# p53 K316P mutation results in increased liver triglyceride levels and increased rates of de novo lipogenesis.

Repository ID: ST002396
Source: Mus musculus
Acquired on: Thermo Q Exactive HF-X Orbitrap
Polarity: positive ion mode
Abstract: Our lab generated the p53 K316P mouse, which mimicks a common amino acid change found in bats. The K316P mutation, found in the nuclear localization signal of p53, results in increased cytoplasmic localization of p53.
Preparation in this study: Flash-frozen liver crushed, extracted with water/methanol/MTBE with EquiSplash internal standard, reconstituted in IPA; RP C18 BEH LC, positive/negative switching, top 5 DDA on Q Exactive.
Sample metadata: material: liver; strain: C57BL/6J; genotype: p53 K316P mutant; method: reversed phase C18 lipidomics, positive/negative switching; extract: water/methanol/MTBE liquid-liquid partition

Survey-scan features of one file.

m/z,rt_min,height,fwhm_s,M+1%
791.7134,8.18,5.4e5,10,44
576.4654,8.18,5.2e5,9,-
826.5921,8.18,4.3e5,13,57
714.5069,8.20,1.7e6,9,47
790.7143,8.20,4.7e5,10,-
778.5382,8.22,2.2e7,9,48
600.4964,8.22,4.9e6,26,39
801.5235,8.22,1.1e6,9,-
387.2896,8.22,8.6e5,16,-
760.4923,8.25,7.9e5,24,52
1231.7433,8.25,7.6e5,9,79
796.5482,8.25,7.3e5,14,-
592.4916,8.25,4.4e5,13,-
878.5694,8.27,1.4e7,9,58
798.5645,8.27,3.0e6,10,58
1210.8126,8.27,1.4e6,10,74
900.5521,8.27,1.2e6,10,58
820.5492,8.27,9.3e5,13,-
620.4927,8.27,6.6e5,9,-
363.2894,8.27,6.5e5,9,-
1215.7678,8.27,5.7e5,7,75
740.5204,8.27,4.4e5,11,-
562.4818,8.30,9.6e5,11,46
599.4280,8.30,4.7e5,9,-
830.4712,8.32,9.2e5,10,45
522.4881,8.32,5.3e5,10,-
786.5068,8.35,1.4e7,9,56
843.5138,8.35,6.5e6,9,52
645.4881,8.35,5.8e6,9,49
385.2737,8.35,5.2e6,9,26
816.5534,8.35,5.0e6,7,52
339.2894,8.35,4.9e6,9,25
647.5034,8.35,3.2e6,12,45
560.5037,8.35,2.8e6,27,41
808.4889,8.35,2.5e6,9,47
838.5609,8.35,2.5e6,9,49
618.5078,8.35,2.3e6,16,39
821.5313,8.35,2.1e6,9,41
865.4972,8.35,1.6e6,12,56
911.6162,8.35,1.5e6,7,61
854.4985,8.35,1.4e6,10,51
916.7567,8.35,1.4e6,27,53
824.5781,8.35,1.1e6,10,-
606.5204,8.35,1.0e6,9,-
858.7556,8.35,7.5e5,15,58
859.4860,8.35,6.3e5,9,72
759.5711,8.35,5.7e5,6,-
556.4424,8.35,5.0e5,221,-
853.5566,8.35,4.8e5,12,-
913.7592,8.35,4.7e5,23,-
725.5218,8.35,4.6e5,14,-
842.5096,8.37,6.4e6,7,-
832.5128,8.37,5.4e6,12,51
767.4613,8.37,2.0e6,7,48
1609.1053,8.37,1.9e6,6,-
355.2841,8.37,1.3e6,45,23
740.6261,8.37,1.1e6,9,-
702.5067,8.37,1.1e6,7,-
516.4259,8.37,1.0e6,16,-
911.5111,8.37,9.0e5,7,52
365.1057,8.37,8.6e5,84,-
850.2520,8.37,8.2e5,7,80
810.5616,8.37,7.6e5,7,34
869.5302,8.37,7.3e5,9,-
905.5135,8.37,6.1e5,9,52
421.3787,8.37,5.3e5,9,-
531.4074,8.37,4.9e5,9,-
883.5315,8.37,4.9e5,7,-
993.7491,8.37,4.9e5,13,-
625.5115,8.37,4.8e5,12,-
218.6896,8.37,4.1e5,9,-
605.5510,8.37,4.0e5,12,-
566.6235,8.37,3.9e5,36,-
577.5201,8.37,3.8e5,55,-
914.7402,8.39,1.2e6,20,31
528.4992,8.39,1.1e6,13,-
884.4929,8.39,5.0e5,7,-
1169.8507,8.39,4.9e5,9,-
717.4459,8.39,4.5e5,10,-
688.5209,8.39,4.4e5,15,-
876.4761,8.39,4.4e5,12,-
1204.8577,8.39,4.2e5,44,-
904.4787,8.39,4.1e5,7,-
537.3557,8.39,4.1e5,17,-
521.3816,8.42,1.9e6,23,41
576.4960,8.42,9.9e5,9,-
790.5386,8.42,7.6e5,6,-
758.4741,8.44,5.3e5,15,-
913.6255,8.44,4.4e5,12,-
728.5224,8.47,9.7e6,9,43
602.5118,8.47,7.7e6,9,31
736.4907,8.47,2.3e6,7,50
702.5476,8.47,1.5e6,6,-
608.4649,8.49,1.6e7,7,39
562.5194,8.49,5.0e6,9,39
836.5229,8.49,3.0e6,6,64
716.5213,8.49,2.2e6,7,-
850.5955,8.49,1.8e6,6,-
630.4466,8.49,1.7e6,4,-
595.4724,8.49,1.5e6,10,-
750.5051,8.49,1.2e6,7,-
772.5489,8.51,1.7e7,7,52
800.5202,8.51,1.7e7,7,63
776.5198,8.51,9.3e6,20,53
892.5255,8.51,7.7e6,7,46
599.5034,8.51,4.3e6,7,-
816.4955,8.51,3.5e6,7,-
794.5305,8.51,2.9e6,10,-
548.5038,8.51,2.1e6,8,-
822.5653,8.51,2.0e6,11,-
1092.7667,8.51,1.5e6,52,-
1634.1177,8.54,1.9e7,6,94
1558.0855,8.54,1.3e7,7,83
1534.0837,8.54,7.3e6,7,95
743.4630,8.54,5.7e6,8,53
1656.0985,8.54,3.7e6,6,-
887.5145,8.54,1.9e6,8,-
296.2947,8.54,1.6e6,15,-
361.2736,8.54,1.5e6,7,-
860.4949,8.54,1.4e6,13,-
818.5099,8.56,2.3e7,7,50
1582.0822,8.56,1.2e7,7,77
1658.1146,8.56,9.5e6,6,100
1606.0837,8.56,8.1e6,7,116
798.5639,8.56,2.7e6,10,58
1108.7901,8.56,1.4e6,29,-
809.5163,8.56,1.3e6,8,-
880.5840,8.58,6.6e6,8,65
1631.0860,8.58,5.1e6,6,70
573.4881,8.58,1.6e6,10,-
842.5096,8.61,2.4e7,7,52
792.5541,8.61,1.1e7,8,-
763.5093,8.61,9.9e6,7,-
767.4618,8.61,6.4e6,7,41
894.5245,8.61,3.8e6,11,-
911.5116,8.61,2.2e6,8,-
884.4932,8.61,1.7e6,4,-
810.5631,8.61,1.6e6,7,-
904.4798,8.61,1.3e6,6,-
766.5386,8.63,4.2e6,11,44
879.7418,8.63,2.4e6,7,-
955.7570,8.63,1.9e6,7,-
340.3573,8.65,2.0e6,14,-
1202.8553,8.65,1.7e6,147,-
429.3727,8.65,9.9e5,7,-
284.3310,8.65,7.6e5,6,-
632.5280,8.68,1.3e7,7,46
618.5123,8.68,1.2e7,7,43
1061.8085,8.68,7.5e6,7,73
575.4448,8.68,5.5e6,6,-
556.3892,8.68,2.3e6,6,-
589.4607,8.68,2.2e6,6,42
576.4952,8.68,2.0e6,6,-
850.5958,8.68,1.8e6,6,-
588.4964,8.68,1.4e6,6,-
290.2687,8.68,7.2e5,6,-
536.5036,8.68,7.1e5,6,-
602.5116,8.70,1.7e7,8,45
345.2091,8.70,5.6e6,7,-
795.5168,8.70,3.4e6,5,35
534.4079,8.70,3.0e6,7,-
678.5071,8.70,1.7e6,5,-
528.4987,8.70,1.2e6,6,-
337.2732,8.72,5.5e6,8,19
339.2891,8.72,5.3e6,10,32
1099.7816,8.72,3.6e6,4,-
937.5308,8.72,2.4e6,7,-
580.5300,8.72,1.6e6,16,-
569.3848,8.75,2.7e7,7,40
564.4290,8.75,2.4e7,7,37
1634.1152,8.75,1.3e7,12,105
585.3578,8.75,1.1e7,7,38
547.4020,8.75,8.6e6,7,32
826.5954,8.75,3.4e6,6,44
595.4720,8.75,3.1e6,8,-
242.2843,8.77,2.7e7,477,-
812.5216,8.77,2.6e7,7,58
1682.1146,8.77,9.9e6,6,117
675.5428,8.77,9.7e6,8,29
671.5035,8.77,9.1e6,7,50
793.4767,8.77,7.9e6,8,58
736.4917,8.77,6.8e6,7,40
760.4870,8.77,4.4e6,8,-
920.5380,8.77,3.1e6,7,-
809.4527,8.77,2.9e6,7,-
836.5789,8.77,2.3e6,6,-
712.4920,8.77,2.2e6,8,-
883.5341,8.77,2.1e6,7,-
597.4875,8.79,1.9e7,8,43
1592.0685,8.79,1.8e7,7,96
704.5213,8.79,1.4e7,10,42
776.5197,8.79,1.3e7,8,54
1614.0413,8.79,7.4e6,7,87
728.5227,8.79,6.4e6,8,50
1568.0679,8.79,6.2e6,7,122
792.4936,8.79,3.2e6,6,-
1590.0460,8.79,2.6e6,7,-
822.5622,8.79,2.3e6,10,-
590.4812,8.79,1.7e6,12,-
669.4863,8.79,1.7e6,7,-
329.1673,8.79,1.1e6,26,-
1524.0056,8.82,1.5e7,7,105
1500.0054,8.82,5.1e6,5,70
1632.0975,8.82,3.5e6,11,132
1517.0412,8.82,3.2e6,5,-
800.4614,8.82,2.8e6,8,-
784.4876,8.84,2.2e7,8,48
1542.0535,8.84,1.7e7,7,99
1534.0840,8.84,9.3e6,12,114
1564.0234,8.84,6.5e6,5,111
1546.9902,8.84,4.8e6,5,-
428.2843,8.84,2.5e6,62,-
343.2954,8.84,1.4e6,28,-
528.4981,8.84,1.4e6,8,-
723.5413,8.86,1.2e7,7,35
1582.0839,8.86,7.2e6,5,101
681.4724,8.86,4.2e6,8,64
1481.1098,8.86,3.9e6,5,-
1587.0175,8.86,2.5e6,7,-
1606.0818,8.86,2.4e6,11,134
887.5143,8.86,2.0e6,5,-
759.4371,8.86,2.0e6,5,-
429.3721,8.86,1.3e6,7,-
774.5650,8.88,2.6e7,7,49
743.4620,8.88,9.6e6,7,43
1608.1006,8.88,5.2e6,7,77
880.5819,8.88,4.2e6,7,-
790.5755,8.88,2.4e6,5,-
786.5621,8.88,2.1e6,8,-
1185.8437,8.88,2.1e6,66,-
326.3779,8.88,1.6e6,21,-
842.5105,8.91,9.1e6,7,49
796.5487,8.91,4.7e6,7,58
767.4622,8.91,2.3e6,6,-
1510.0857,8.93,1.3e7,8,91
878.5656,8.93,8.9e6,11,38
1194.8186,8.93,7.5e6,7,87
798.5637,8.93,3.5e6,7,-
742.5380,8.95,1.5e7,8,49
602.5120,8.95,1.4e7,7,39
814.5348,8.95,9.3e6,5,67
768.4941,8.95,7.3e6,7,-
1461.0750,8.95,6.7e6,5,-
536.5035,8.95,4.7e6,5,-
800.5785,8.95,3.2e6,5,-
1184.8407,8.95,2.7e6,87,-
576.4965,8.95,2.1e6,10,-
844.5248,8.98,1.6e7,7,62
1636.1331,8.98,1.3e7,9,76
1577.0433,8.98,9.5e6,5,-
1617.0682,8.98,5.2e6,7,-
1572.1028,8.98,4.4e6,5,-
769.4761,8.98,2.9e6,11,-
1486.0871,9.00,2.6e7,5,95
1594.0860,9.00,1.9e7,7,121
1598.1214,9.00,1.7e7,5,134
1548.0989,9.00,1.2e7,7,101
1647.0490,9.00,8.3e6,5,99
218.6887,9.00,7.8e6,16,-
834.5293,9.00,5.6e6,15,-
859.5320,9.02,2.1e7,9,51
876.5579,9.02,1.8e7,8,44
881.5135,9.02,9.9e6,9,51
1624.1397,9.02,7.2e6,7,115
1574.1168,9.04,1.0e7,8,61
218.6848,9.04,7.5e6,11,-
1665.0936,9.04,7.5e6,8,106
1687.0774,9.04,3.0e6,8,-
313.2735,9.04,2.9e6,8,-
1597.0270,9.06,4.9e6,12,-
1494.0554,9.09,1.6e7,7,101
902.5747,9.09,1.6e7,7,44
885.5474,9.09,1.5e7,7,62
1544.0684,9.09,1.5e7,13,121
1476.0083,9.09,8.9e6,5,-
907.5314,9.09,7.8e6,11,-
1518.0517,9.11,1.7e7,5,106
760.4878,9.11,9.0e6,8,68
1624.0460,9.11,4.9e6,5,-
1558.0821,9.11,4.6e6,8,87
621.4871,9.13,2.5e7,7,51
794.5087,9.13,1.5e7,8,49
754.5395,9.13,9.0e6,8,39
719.4633,9.13,3.8e6,12,-
844.5867,9.15,7.4e6,8,58
742.5369,9.15,6.2e6,8,-
826.5939,9.15,3.2e6,15,-
820.5252,9.18,2.5e7,12,47
814.5372,9.18,1.3e7,8,61
882.6005,9.18,8.8e6,12,56
1591.5905,9.18,7.6e6,5,-
835.5336,9.18,7.5e6,8,59
852.5575,9.18,6.6e6,8,-
810.5981,9.18,5.7e6,4,-
857.5171,9.18,5.4e6,5,-
520.3400,9.18,4.4e6,8,-
746.4817,9.18,3.8e6,11,-
1590.5896,9.18,3.7e6,7,-
1578.0819,9.18,3.1e6,7,118
651.5320,9.18,2.6e6,11,-
1185.8447,9.18,2.3e6,12,-
547.4730,9.18,1.4e6,11,-
502.3289,9.20,4.6e6,7,-
673.5197,9.20,4.4e6,12,59
1643.1069,9.20,2.7e6,8,-
750.5070,9.22,2.2e7,7,40
609.4877,9.22,9.9e6,8,44
745.4778,9.24,6.2e6,12,-
721.5848,9.24,5.9e6,7,-
1532.0668,9.24,5.4e6,8,84
861.5504,9.24,4.9e6,8,-
855.5703,9.24,4.7e6,9,-
1472.1290,9.24,4.7e6,5,-
1596.0996,9.24,4.0e6,9,-
883.5298,9.24,3.7e6,4,-
1184.8432,9.24,3.3e6,17,-
1625.0639,9.24,2.8e6,9,-
688.4892,9.24,1.5e6,11,-
790.5354,9.26,1.9e7,8,-
785.5176,9.26,1.5e7,12,-
786.5048,9.26,1.5e7,9,57
1528.0367,9.26,1.5e7,5,99
776.5220,9.26,1.5e7,7,45
1478.0217,9.26,1.2e7,7,98
718.5374,9.26,1.0e7,8,39
816.5901,9.26,9.8e6,7,-
1521.0727,9.26,9.3e6,20,-
1496.0659,9.26,9.0e6,9,68
810.5275,9.26,8.9e6,9,54
1524.1043,9.26,7.0e6,9,99
1568.0630,9.26,5.8e6,25,124
802.4779,9.26,3.7e6,7,73
870.5420,9.26,2.3e6,5,-
1470.0526,9.26,1.9e6,5,-
1516.0259,9.26,1.7e6,5,-
1583.0714,9.26,1.6e6,7,-
858.6008,9.29,1.8e7,8,63
1576.1334,9.29,1.1e7,11,111
736.4887,9.29,8.6e6,7,44
635.5040,9.29,7.6e6,7,39
1502.0197,9.29,7.5e6,7,70
243.2877,9.29,4.4e6,324,-
711.5409,9.29,4.3e6,5,-
1549.0268,9.29,4.2e6,5,-
240.2320,9.29,2.9e6,15,-
1500.0097,9.29,2.8e6,5,-
650.5208,9.29,2.4e6,11,-
355.2842,9.29,1.5e6,8,-
816.5510,9.31,1.1e7,5,51
760.4885,9.31,6.9e6,5,-
1542.0433,9.31,3.3e6,7,97
428.2841,9.31,1.7e6,7,-
429.3732,9.31,1.6e6,5,-
854.5662,9.33,8.4e6,13,-
820.5830,9.33,5.4e6,8,-
1090.7611,9.33,5.4e6,183,-
1494.0557,9.33,4.6e6,4,-
313.2735,9.33,2.2e6,5,-
338.3413,9.33,2.0e6,17,-
339.2894,9.35,6.4e6,5,-
1592.1561,9.35,3.9e6,4,-
811.5880,9.38,1.1e7,14,-
741.5266,9.40,2.1e7,16,31
201.7666,9.40,4.8e6,10,-
1546.0851,9.42,2.4e7,9,104
218.6855,9.42,8.7e6,7,-
302.1792,9.42,5.0e6,14,-
812.5277,9.42,3.3e6,20,-
1553.1277,9.46,7.3e6,16,-
302.1892,9.46,3.8e6,10,-
1636.6284,9.48,1.7e7,5,139
218.6784,9.48,1.2e7,6,-
613.5195,9.48,7.2e6,8,-
1652.6049,9.51,2.5e7,5,103
1639.5914,9.51,2.1e7,8,79
870.5409,9.51,2.0e7,5,50
1660.1327,9.51,1.6e7,6,-
1623.1165,9.51,9.4e6,13,117
1586.1155,9.51,8.3e6,7,92
780.5528,9.53,2.3e7,8,65
769.4770,9.53,1.2e7,6,63
1691.1871,9.53,8.9e6,6,-
762.5051,9.53,5.3e6,5,-
814.5363,9.55,2.7e7,5,-
752.5224,9.55,1.8e7,5,-
776.5806,9.55,1.2e7,5,64
880.5823,9.55,1.1e7,5,-
810.5295,9.55,8.6e6,5,-
1626.1439,9.55,8.5e6,10,-
368.4254,9.55,7.7e6,8,-
1584.0997,9.55,7.0e6,5,75
627.5332,9.55,5.4e6,8,-
1611.1153,9.55,5.2e6,16,-
369.3517,9.55,4.5e6,5,-
338.3418,9.55,3.2e6,5,-
778.5374,9.57,2.1e7,9,55
714.5072,9.57,1.8e7,10,50
1675.0821,9.59,1.3e7,5,-
1505.0411,9.59,1.2e7,5,-
1520.0718,9.59,8.1e6,9,-
